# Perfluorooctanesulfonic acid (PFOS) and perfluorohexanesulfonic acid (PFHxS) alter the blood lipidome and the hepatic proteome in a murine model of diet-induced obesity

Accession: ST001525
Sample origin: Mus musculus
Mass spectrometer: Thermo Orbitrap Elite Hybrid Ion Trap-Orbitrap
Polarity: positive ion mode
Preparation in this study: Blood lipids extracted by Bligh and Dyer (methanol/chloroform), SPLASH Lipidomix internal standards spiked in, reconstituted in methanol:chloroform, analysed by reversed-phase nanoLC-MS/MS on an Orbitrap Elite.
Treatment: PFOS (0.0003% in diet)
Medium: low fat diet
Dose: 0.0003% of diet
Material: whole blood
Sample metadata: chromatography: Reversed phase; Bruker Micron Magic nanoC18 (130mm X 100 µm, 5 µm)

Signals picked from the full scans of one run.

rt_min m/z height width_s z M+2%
42.23 419.038 2.8e3 23 - -
42.23 354.619 2.8e3 24 - -
42.23 709.166 2.8e3 37 - -
42.23 355.518 2.7e3 35 - -
42.23 727.142 2.7e3 29 - -
42.23 529.137 2.7e3 26 - -
42.23 355.427 2.4e3 83 - -
42.23 609.988 2.3e3 29 - -
42.23 354.782 2.2e3 33 - -
42.23 683.006 2.2e3 29 - -
42.23 875.200 1.9e3 29 1 -
42.23 354.599 1.8e3 26 - -
42.23 354.579 1.7e3 50 - -
42.23 802.180 1.6e3 24 - -
42.23 595.583 1.6e3 38 - -
42.23 467.102 1.5e3 33 - -
42.23 950.219 1.5e3 31 - -
42.23 453.141 1.4e3 26 - -
42.23 875.179 1.4e3 31 - -
42.23 355.709 1.4e3 28 - -
42.23 545.078 1.4e3 18 - -
42.23 907.259 1.3e3 29 - -
42.23 727.161 1.3e3 34 - -
42.23 354.496 1.3e3 26 - -
42.23 582.102 1.2e3 26 - -
42.23 914.194 1.2e3 21 1 -
42.23 603.157 1.2e3 31 - -
42.23 355.721 1.2e3 19 - -
42.23 355.644 1.1e3 46 - -
42.23 714.091 9.2e2 64 - -
42.23 355.682 8.5e2 42 - -
42.23 385.960 7.5e2 34 - -
42.35 354.717 2.2e3 53 - -
42.35 355.651 1.1e3 35 - -
42.35 385.236 1.1e3 19 - -
42.35 355.674 1.0e3 52 - -
42.35 713.108 8.0e2 38 - -
42.35 355.715 7.7e2 32 - -
42.42 417.040 9.4e3 60 - -
42.42 522.135 4.0e3 35 1 -
